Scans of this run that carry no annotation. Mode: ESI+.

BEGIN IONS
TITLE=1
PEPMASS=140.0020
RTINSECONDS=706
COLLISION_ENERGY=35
50.6692 42
59.2290 39
69.0338 100
71.2217 46
71.6342 39
72.2503 43
91.4335 43
END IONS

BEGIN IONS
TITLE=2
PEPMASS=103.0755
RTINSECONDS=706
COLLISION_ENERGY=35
53.0041 40
62.6166 39
69.4158 37
73.7173 37
79.5255 34
84.1608 41
85.2160 39
86.0967 100
93.6620 35
95.1758 38
END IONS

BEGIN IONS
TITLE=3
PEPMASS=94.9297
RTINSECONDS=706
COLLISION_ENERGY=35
70.0280 95
82.0869 100
89.0374 81
END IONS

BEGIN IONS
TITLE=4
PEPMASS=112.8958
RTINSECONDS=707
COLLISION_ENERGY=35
68.9667 67
93.8867 56
102.0548 63
109.0164 61
112.8962 100
END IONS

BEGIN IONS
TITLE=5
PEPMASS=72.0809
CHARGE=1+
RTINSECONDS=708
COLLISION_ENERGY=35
58.1807 13
70.3799 12
72.0812 100
END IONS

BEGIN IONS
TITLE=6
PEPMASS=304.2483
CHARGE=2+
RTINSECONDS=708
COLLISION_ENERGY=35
69.0703 66
81.8786 8
97.0656 7
111.1174 100
112.8959 15
114.8933 11
145.6205 7
168.9461 7
199.1698 22
460.4639 7
END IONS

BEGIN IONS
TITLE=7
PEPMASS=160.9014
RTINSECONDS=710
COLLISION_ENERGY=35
52.9858 60
52.9872 89
57.5096 65
83.2620 70
116.7595 77
125.8183 60
160.9018 100
END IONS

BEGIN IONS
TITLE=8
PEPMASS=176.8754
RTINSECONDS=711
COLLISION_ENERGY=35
64.0172 20
67.0672 18
91.1107 17
92.8680 18
113.0003 17
150.8100 18
165.9746 17
176.8761 100
END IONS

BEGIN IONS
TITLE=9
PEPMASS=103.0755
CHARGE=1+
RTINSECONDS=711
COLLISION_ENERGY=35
57.4956 34
69.9904 31
82.3237 27
82.8051 29
86.0966 100
END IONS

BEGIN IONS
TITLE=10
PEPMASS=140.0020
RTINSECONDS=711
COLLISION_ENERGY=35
55.1630 57
59.1361 60
60.3254 52
60.3292 51
69.0337 100
77.7916 54
80.3638 54
99.9482 55
122.2328 54
127.4195 63
END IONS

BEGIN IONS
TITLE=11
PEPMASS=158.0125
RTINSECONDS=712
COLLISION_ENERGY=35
62.6707 100
67.5948 94
73.3326 86
78.8529 84
88.3060 87
98.0023 92
107.5356 89
151.0717 93
END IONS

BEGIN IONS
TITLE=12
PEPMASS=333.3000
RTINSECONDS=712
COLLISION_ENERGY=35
59.0494 84
84.9463 77
176.8761 96
205.2000 100
END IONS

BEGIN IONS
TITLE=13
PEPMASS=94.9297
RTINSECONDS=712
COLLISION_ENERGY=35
53.0853 81
59.5546 97
60.3323 86
65.7810 100
72.0198 80
76.2724 83
END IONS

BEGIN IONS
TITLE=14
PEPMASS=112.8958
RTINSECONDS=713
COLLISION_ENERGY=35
98.9775 57
104.9161 58
112.8961 100
END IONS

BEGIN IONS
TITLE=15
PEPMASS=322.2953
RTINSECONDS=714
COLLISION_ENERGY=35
89.0600 100
112.8960 73
114.8936 47
149.9688 38
149.9825 39
150.0023 36
160.9016 63
165.1125 33
176.8757 38
198.2336 33
END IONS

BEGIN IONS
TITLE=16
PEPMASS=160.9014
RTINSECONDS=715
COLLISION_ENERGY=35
50.9533 94
61.3231 76
64.4932 77
71.5519 69
83.2907 83
120.0663 93
135.3291 79
136.5423 68
137.8085 73
160.9021 100
END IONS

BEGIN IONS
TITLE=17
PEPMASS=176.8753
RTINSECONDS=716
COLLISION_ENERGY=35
54.8348 15
74.1446 15
91.3541 17
92.5474 16
93.4856 15
98.9762 16
140.6004 15
141.0754 17
164.7476 17
176.8759 100
END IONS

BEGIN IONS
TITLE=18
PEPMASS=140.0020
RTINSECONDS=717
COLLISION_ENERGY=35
53.5179 52
62.6597 64
63.2938 49
65.5366 57
69.0337 100
76.8567 52
END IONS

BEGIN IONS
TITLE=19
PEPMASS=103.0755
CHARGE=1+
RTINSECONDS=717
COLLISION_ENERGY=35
50.2479 39
52.1034 37
57.9030 38
58.1790 35
62.6843 41
86.0967 100
94.3878 44
99.9450 39
END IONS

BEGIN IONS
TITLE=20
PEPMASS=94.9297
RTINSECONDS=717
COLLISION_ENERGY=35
52.9741 98
53.0758 87
91.1106 100
END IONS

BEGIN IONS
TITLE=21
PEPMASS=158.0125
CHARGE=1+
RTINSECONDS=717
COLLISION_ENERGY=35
57.0444 62
58.0654 100
82.9617 64
124.0295 68
END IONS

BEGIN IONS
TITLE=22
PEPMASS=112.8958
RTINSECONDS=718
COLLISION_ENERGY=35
59.9002 82
75.9687 84
104.9987 100
END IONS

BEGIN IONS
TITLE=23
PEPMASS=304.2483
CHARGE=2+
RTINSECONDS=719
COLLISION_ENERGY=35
51.4247 7
57.5662 7
69.0703 71
84.7800 8
111.1173 100
112.8960 15
114.8935 10
199.1697 20
204.6932 7
220.9609 7
END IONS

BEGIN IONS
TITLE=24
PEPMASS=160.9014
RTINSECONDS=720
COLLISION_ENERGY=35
73.9009 33
75.9766 31
87.8645 31
160.9016 100
END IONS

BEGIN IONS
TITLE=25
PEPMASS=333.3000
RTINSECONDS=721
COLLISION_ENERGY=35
59.0493 100
100.0185 64
128.8532 62
149.9699 82
149.9767 83
149.9832 90
149.9968 95
END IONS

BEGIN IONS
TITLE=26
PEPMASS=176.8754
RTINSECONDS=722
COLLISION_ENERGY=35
56.8479 20
60.6377 19
76.7392 18
80.6482 18
111.0796 20
132.7469 20
135.3778 18
163.4166 19
174.7477 18
176.8762 100
END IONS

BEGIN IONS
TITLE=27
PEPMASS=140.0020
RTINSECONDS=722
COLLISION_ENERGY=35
52.3355 87
59.6068 100
71.4037 94
91.0048 84
113.8162 85
END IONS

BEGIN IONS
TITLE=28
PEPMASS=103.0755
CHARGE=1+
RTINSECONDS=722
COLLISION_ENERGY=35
52.5037 46
55.1451 40
59.8213 36
67.0457 39
86.0967 100
END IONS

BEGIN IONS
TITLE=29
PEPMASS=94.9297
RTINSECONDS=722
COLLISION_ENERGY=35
50.9431 100
56.1981 95
END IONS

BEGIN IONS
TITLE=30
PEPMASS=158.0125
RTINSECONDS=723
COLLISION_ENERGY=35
52.9262 47
58.0653 100
59.9528 49
92.0985 51
138.9405 58
END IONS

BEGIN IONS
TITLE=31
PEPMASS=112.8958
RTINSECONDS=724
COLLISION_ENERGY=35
55.0567 69
80.0143 76
112.8961 100
END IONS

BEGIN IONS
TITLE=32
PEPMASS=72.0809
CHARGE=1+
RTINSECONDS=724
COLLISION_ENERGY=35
50.9048 14
54.7673 14
55.0203 13
60.6600 16
72.0812 100
END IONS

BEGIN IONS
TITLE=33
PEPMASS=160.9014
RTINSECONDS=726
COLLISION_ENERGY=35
52.6193 42
60.9317 43
91.4889 44
103.6060 39
112.6836 42
117.2879 42
135.2704 42
140.2701 47
160.9018 100
END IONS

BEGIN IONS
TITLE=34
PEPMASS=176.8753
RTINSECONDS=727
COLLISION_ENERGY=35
68.5830 24
71.3064 24
76.2872 26
86.3046 25
94.2328 24
108.2528 25
119.4893 28
127.2038 26
136.0298 24
176.8759 100
END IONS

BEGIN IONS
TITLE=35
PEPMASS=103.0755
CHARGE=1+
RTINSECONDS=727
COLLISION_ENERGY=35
50.0193 44
62.9688 48
86.0968 100
89.9693 51
94.9101 46
END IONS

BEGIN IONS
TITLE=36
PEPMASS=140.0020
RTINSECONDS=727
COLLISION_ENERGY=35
56.9556 41
58.9720 42
69.0338 100
114.0860 40
END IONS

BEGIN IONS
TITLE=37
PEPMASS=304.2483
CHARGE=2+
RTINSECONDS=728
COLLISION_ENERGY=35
50.9214 7
61.1894 7
69.0703 53
111.1173 100
112.8960 15
114.8932 9
165.0139 7
174.4492 7
199.1698 24
472.1477 7
END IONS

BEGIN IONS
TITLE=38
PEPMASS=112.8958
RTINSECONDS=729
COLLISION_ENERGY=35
57.0267 91
95.9256 94
97.9408 100
END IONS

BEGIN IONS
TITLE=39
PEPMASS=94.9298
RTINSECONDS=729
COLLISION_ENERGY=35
53.7539 100
60.0340 87
69.2221 99
73.4882 96
END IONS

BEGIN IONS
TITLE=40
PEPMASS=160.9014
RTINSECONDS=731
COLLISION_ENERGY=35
52.4010 78
59.9758 74
61.4387 78
68.4336 90
75.6686 87
77.9592 85
83.4145 100
92.5706 89
121.5531 84
124.5714 98
END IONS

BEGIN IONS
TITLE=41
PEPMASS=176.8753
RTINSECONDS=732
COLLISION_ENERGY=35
53.5966 22
90.3569 23
91.2955 22
109.7326 19
117.4159 20
125.8243 22
159.3597 21
162.2265 22
173.5347 67
176.8759 100
END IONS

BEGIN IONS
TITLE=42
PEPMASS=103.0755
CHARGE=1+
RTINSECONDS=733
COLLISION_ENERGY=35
61.9362 70
65.4426 75
80.0706 81
80.1990 100
84.1479 82
86.0967 93
95.2519 80
98.2275 94
END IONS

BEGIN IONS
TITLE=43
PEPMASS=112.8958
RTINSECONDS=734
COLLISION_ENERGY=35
56.5191 69
64.7260 78
72.9278 74
77.3370 75
86.3222 90
98.9806 84
101.7521 85
104.8019 100
END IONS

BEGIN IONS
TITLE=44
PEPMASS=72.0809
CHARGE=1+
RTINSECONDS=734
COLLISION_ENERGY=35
61.0045 15
64.8211 14
72.0812 100
END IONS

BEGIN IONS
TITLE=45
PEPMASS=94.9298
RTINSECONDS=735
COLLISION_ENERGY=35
51.9029 69
54.9100 82
65.0901 72
80.0260 78
94.9298 100
END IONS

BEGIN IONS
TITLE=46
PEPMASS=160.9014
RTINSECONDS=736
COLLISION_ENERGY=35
60.9912 42
75.5476 44
81.1563 46
87.5598 50
97.3136 46
108.5772 46
137.2326 43
151.1401 60
154.4356 48
160.9020 100
END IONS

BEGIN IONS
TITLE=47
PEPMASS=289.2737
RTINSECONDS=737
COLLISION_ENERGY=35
57.0701 100
59.0494 52
71.0859 47
94.9299 84
112.8961 72
114.8932 40
149.9621 47
149.9829 53
149.9968 68
150.0036 57
END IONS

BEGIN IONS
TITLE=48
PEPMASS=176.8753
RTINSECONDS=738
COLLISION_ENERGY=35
64.9128 21
109.9968 19
139.8865 17
166.1915 16
176.8758 100
END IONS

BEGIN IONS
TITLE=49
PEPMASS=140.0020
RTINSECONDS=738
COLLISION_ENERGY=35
69.0338 100
89.9430 35
97.9997 35
128.8690 38
END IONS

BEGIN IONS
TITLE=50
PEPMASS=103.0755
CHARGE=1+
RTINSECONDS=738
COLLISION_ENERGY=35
50.8954 60
55.2714 57
56.8750 58
57.4561 47
58.7329 47
73.8476 54
86.0968 100
END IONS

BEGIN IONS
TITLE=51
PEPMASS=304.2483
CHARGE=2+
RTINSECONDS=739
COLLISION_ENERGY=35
64.8206 7
68.4870 6
69.0703 53
80.9840 6
111.1173 100
112.8960 20
114.8932 6
168.7698 7
199.1700 21
203.0992 6
END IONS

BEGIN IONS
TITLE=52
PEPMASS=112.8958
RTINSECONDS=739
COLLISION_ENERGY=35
51.5530 96
105.2902 100
END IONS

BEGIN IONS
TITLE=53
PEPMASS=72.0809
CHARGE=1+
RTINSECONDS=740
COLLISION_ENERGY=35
53.1651 16
58.4859 18
65.2493 15
65.4353 15
72.0812 100
END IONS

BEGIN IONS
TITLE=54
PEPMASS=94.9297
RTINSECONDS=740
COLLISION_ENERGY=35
51.4412 76
52.1745 80
65.4010 100
68.4830 95
79.3563 75
81.1157 95
82.3876 80
90.6267 77
END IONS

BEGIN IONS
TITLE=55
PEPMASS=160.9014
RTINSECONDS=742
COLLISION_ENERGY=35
66.4622 43
67.5324 38
68.7624 38
70.5251 46
83.4612 43
83.5839 39
100.8497 42
132.3944 40
134.5353 39
160.9017 100
END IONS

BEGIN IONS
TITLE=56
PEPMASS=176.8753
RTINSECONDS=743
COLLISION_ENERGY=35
82.0884 20
138.0847 19
176.8758 100
END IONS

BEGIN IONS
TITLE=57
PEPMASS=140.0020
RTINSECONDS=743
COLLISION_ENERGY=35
52.9228 38
58.0664 35
59.9399 33
65.9390 30
69.0337 100
73.0087 30
106.9838 33
END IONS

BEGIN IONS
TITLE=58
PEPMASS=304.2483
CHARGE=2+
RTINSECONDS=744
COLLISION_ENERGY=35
55.0545 8
55.2613 7
69.0703 66
111.1173 100
112.8961 15
114.8936 10
199.1698 24
220.2663 7
258.0901 7
275.4223 9
END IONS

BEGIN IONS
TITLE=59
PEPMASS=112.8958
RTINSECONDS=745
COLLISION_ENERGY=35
102.0928 100
111.1140 93
END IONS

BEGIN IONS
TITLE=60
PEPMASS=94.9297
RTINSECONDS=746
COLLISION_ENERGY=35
65.0121 100
81.0129 96
84.0137 91
84.0593 98
END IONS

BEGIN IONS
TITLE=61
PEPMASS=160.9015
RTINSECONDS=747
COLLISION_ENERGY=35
50.1229 52
57.0700 56
106.8349 56
112.3697 51
130.2284 58
160.9016 100
END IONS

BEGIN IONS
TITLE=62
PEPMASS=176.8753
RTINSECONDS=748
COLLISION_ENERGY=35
51.9171 25
57.0305 24
173.2036 23
176.8761 100
END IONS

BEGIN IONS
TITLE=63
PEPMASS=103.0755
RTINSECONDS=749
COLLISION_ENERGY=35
55.1206 60
61.9671 58
65.3597 55
82.1924 55
84.2498 60
84.4506 50
86.0968 100
96.8480 58
END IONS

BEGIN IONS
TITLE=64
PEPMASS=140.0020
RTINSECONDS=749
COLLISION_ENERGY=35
51.0388 47
51.0419 53
69.0338 100
88.8974 48
END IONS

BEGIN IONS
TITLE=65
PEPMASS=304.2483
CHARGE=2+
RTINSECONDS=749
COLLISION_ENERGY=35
64.8500 6
69.0703 71
83.2320 6
111.1174 100
112.8962 11
114.8936 8
169.1595 6
199.1702 26
250.8385 6
268.8427 6
END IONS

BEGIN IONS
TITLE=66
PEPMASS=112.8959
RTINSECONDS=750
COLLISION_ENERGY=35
50.0425 72
52.0814 74
73.0948 60
112.8963 100
END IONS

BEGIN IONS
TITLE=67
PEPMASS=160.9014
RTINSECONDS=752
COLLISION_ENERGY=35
68.3510 53
71.6370 57
90.0232 46
115.1846 63
160.9016 100
END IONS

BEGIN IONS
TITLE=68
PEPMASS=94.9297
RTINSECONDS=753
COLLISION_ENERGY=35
55.0297 79
56.7965 66
61.7294 100
62.6476 90
89.1350 71
END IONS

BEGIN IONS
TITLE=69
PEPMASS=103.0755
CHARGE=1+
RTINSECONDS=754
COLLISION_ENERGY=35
52.1728 59
53.9272 58
65.6071 64
68.9136 46
70.6864 59
86.0967 100
END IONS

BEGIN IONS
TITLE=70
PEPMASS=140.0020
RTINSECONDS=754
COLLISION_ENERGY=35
69.0338 100
83.0264 37
102.9515 53
111.1490 41
END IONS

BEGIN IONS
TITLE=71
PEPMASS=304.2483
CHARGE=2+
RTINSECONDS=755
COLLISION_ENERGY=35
50.9675 6
69.0703 65
82.2008 6
111.1174 100
112.8962 11
114.8932 10
149.9102 6
173.5470 9
199.1700 28
349.8215 6
END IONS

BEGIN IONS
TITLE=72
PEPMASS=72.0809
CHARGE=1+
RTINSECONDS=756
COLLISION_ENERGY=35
55.1922 17
66.3554 15
72.0812 100
END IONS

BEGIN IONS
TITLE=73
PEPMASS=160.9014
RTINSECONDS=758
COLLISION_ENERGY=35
55.5162 37
57.1083 41
60.0036 42
103.3362 44
106.5535 43
115.3674 39
125.6964 42
160.9018 100
END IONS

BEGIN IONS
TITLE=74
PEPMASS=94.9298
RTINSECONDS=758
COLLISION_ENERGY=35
55.2750 64
56.7177 68
66.5828 73
71.6802 70
73.1435 100
73.8141 73
76.4436 69
END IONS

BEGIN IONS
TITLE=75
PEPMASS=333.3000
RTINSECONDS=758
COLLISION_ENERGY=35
57.0701 70
61.8846 64
149.9715 66
149.9918 100
149.9987 78
150.0060 60
176.8754 81
235.1705 61
END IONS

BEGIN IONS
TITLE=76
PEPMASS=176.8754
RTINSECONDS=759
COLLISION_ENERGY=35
82.0749 23
84.8901 16
107.9496 16
176.8758 100
END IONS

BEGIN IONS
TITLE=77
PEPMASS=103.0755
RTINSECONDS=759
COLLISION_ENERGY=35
71.1212 63
76.6559 82
77.8989 56
86.0968 100
86.8455 69
90.2933 60
92.0523 62
END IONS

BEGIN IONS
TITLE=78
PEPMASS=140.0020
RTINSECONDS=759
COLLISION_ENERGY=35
60.2109 38
69.0338 100
86.6488 42
98.4297 35
115.6728 42
127.6235 36
END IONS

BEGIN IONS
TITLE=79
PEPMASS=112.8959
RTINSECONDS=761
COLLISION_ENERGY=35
50.3578 77
52.9011 85
55.4421 100
58.1154 84
62.5179 89
90.1599 80
99.7513 83
109.8082 88
END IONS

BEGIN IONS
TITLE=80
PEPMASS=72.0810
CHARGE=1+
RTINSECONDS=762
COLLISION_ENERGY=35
66.0461 27
68.3653 25
72.0811 100
END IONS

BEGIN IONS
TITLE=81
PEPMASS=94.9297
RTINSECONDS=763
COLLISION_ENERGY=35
58.0013 92
88.0341 100
89.0271 91
END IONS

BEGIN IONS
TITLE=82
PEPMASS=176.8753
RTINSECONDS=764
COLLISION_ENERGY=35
62.2573 16
67.0050 12
71.3403 14
92.4561 12
108.4165 14
153.9197 14
161.3782 13
168.7564 13
173.5349 48
176.8759 100
END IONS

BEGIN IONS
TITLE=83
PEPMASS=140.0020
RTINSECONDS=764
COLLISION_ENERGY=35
56.9377 40
69.0338 100
70.5858 35
END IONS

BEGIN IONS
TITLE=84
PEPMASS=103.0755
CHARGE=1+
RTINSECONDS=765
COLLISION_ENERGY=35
51.1194 48
52.1870 52
86.0966 100
89.6973 53
91.4608 52
96.2105 51
END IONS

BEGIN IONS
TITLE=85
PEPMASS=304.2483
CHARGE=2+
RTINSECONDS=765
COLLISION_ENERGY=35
69.0703 64
88.4051 6
102.5613 6
111.1174 100
112.8961 8
114.8935 9
138.5812 6
156.8867 6
199.1698 22
582.2114 7
END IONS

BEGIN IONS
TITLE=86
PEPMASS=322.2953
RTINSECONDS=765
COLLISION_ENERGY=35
67.0018 22
67.0038 23
78.9112 22
89.0604 100
112.8963 44
114.8935 58
160.9019 59
244.8178 22
293.8120 22
295.7879 22
END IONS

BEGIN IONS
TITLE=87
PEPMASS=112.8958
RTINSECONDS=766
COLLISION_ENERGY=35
52.9333 84
96.0506 100
99.9761 95
END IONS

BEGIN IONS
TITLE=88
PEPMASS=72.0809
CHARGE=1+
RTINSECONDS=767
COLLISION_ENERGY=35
57.3130 16
57.6197 18
64.4500 17
72.0811 100
END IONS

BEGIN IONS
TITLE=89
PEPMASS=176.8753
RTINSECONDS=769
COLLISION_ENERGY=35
64.9344 17
113.8802 18
174.8597 17
176.8763 100
END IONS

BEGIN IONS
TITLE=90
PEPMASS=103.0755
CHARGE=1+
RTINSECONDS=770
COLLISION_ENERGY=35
54.2998 84
55.8317 76
57.0708 94
67.9079 93
86.0968 100
87.4497 92
88.1430 84
94.8051 89
96.2189 83
END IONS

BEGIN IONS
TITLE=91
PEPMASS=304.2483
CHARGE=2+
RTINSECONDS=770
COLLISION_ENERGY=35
69.0703 60
97.4173 6
111.1173 100
112.8962 8
146.7877 6
163.9312 5
199.1694 17
212.3750 5
381.9876 6
471.4479 5
END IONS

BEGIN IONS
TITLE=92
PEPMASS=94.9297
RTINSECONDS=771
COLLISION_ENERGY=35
59.2520 84
63.3859 76
65.6618 100
67.9989 87
87.1141 80
END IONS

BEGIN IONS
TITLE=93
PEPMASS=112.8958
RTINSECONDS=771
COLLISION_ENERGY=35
57.5062 97
57.6390 100
59.4286 90
71.6912 86
86.6080 93
87.5753 83
99.8576 81
END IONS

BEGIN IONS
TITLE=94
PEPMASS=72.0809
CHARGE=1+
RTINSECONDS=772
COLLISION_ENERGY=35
50.3157 16
56.2412 17
57.5026 20
64.4494 17
72.0812 100
END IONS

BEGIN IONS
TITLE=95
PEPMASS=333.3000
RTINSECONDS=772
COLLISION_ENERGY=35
53.0229 61
64.9025 57
105.0319 59
149.9704 70
149.9779 74
149.9917 100
149.9985 74
150.0054 60
150.0124 81
320.2534 56
END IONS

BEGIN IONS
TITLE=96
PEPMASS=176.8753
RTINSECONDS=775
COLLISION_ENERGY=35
50.7912 23
54.3422 19
59.1980 19
60.7697 27
92.0700 21
125.5081 19
126.2235 20
138.9226 22
173.5464 56
176.8760 100
END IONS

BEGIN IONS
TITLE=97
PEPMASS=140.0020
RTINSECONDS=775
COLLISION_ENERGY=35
69.0337 100
85.0040 44
99.8848 47
END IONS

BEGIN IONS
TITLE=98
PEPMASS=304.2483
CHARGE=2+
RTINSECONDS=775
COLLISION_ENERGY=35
69.0703 53
72.2638 6
76.3223 7
111.1174 100
112.8961 13
114.8932 8
135.8448 6
199.1701 24
335.5908 6
573.3648 7
END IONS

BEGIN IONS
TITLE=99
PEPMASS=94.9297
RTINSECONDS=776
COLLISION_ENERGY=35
53.4314 100
63.1757 92
65.8102 83
76.8737 91
END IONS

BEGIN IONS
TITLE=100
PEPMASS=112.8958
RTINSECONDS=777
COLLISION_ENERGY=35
50.6237 66
61.8026 69
61.9859 64
77.4576 72
112.8961 100
END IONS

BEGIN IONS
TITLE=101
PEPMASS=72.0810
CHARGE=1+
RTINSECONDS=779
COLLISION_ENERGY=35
51.7488 19
57.8087 19
72.0812 100
END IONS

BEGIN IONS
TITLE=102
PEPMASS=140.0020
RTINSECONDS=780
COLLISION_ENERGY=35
69.0338 100
92.1208 41
127.1110 47
END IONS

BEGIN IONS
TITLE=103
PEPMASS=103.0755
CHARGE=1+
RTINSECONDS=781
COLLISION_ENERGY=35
55.4932 84
56.7555 81
58.3999 77
58.8019 79
59.3823 78
65.4642 79
71.4568 77
71.5946 74
86.0965 100
96.6211 75
END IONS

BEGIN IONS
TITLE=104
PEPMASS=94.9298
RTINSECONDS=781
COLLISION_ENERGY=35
52.1856 92
68.1979 80
68.4558 100
68.5033 86
70.3181 93
81.0087 99
END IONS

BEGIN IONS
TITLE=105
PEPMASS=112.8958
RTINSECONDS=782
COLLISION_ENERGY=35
50.4855 100
52.2085 91
52.9242 88
56.2818 90
63.4243 96
74.8577 90
80.6001 94
84.7290 95
94.2751 96
END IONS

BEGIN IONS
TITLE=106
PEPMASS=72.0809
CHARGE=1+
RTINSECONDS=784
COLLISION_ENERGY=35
53.0027 26
55.8411 24
57.6022 24
61.7981 23
63.4325 21
72.0811 100
END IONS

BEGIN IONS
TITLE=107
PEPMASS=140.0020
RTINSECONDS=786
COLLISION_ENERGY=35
63.0697 41
69.0338 100
END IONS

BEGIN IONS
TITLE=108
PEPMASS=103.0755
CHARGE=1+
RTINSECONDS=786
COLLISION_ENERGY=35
50.3086 80
57.1511 83
63.6573 83
66.3284 81
71.6842 81
71.8771 100
83.5449 80
86.0969 98
93.5479 84
END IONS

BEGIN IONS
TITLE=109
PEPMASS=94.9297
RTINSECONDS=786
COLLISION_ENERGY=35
60.0067 97
73.0830 100
86.0665 90
87.8930 96
91.1037 94
END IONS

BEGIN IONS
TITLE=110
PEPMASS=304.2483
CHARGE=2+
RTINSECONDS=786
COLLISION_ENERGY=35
69.0703 67
111.1174 100
112.8961 19
117.4493 6
173.5472 17
199.1701 21
337.9655 7
437.8373 6
529.7542 6
531.1449 6
END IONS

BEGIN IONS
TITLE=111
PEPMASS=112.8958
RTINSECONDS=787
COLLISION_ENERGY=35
96.8555 89
105.0737 83
112.8961 100
END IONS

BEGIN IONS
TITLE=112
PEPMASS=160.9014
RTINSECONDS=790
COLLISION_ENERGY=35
59.9686 97
71.0344 93
77.3888 93
77.5450 96
100.0287 100
130.4434 93
END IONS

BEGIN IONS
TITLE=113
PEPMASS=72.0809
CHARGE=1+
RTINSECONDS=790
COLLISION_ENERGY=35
60.0625 30
61.4121 31
72.0810 100
END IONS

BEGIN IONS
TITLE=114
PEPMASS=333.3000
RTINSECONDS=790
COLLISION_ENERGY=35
59.0494 94
112.8868 56
147.0271 53
149.9631 57
149.9912 100
149.9982 71
157.8875 56
161.9862 55
168.0422 54
176.8756 68
END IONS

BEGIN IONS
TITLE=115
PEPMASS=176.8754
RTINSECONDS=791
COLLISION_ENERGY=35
50.8740 25
59.0956 24
60.8967 22
66.5577 23
75.7860 23
106.3995 21
124.4895 22
127.9543 22
173.5460 44
176.8757 100
END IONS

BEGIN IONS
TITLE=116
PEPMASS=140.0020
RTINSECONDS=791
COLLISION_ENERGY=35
62.7827 45
64.2715 39
69.0338 100
76.5610 49
102.7365 49
105.9421 53
END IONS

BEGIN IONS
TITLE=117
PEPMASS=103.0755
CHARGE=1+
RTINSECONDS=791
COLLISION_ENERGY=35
68.9833 50
71.0120 55
79.0047 51
86.0969 100
97.0399 54
END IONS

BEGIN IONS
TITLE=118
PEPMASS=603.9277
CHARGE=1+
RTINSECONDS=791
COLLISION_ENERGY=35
70.9523 98
91.8702 87
95.8602 89
126.1027 86
290.1012 83
293.9173 90
329.3091 92
353.3303 96
574.7747 100
END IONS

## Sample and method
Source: Vibrio cholerae
Mass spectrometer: Thermo Fusion Orbitrap
Study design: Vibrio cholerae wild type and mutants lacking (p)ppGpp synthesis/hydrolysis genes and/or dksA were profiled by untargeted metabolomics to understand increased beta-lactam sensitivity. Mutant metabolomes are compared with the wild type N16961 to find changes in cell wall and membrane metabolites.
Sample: material: bacterial cells; method: hilic pos; strain: N16961 background; factor: mutanat; sample source: Bacterial origin
Study: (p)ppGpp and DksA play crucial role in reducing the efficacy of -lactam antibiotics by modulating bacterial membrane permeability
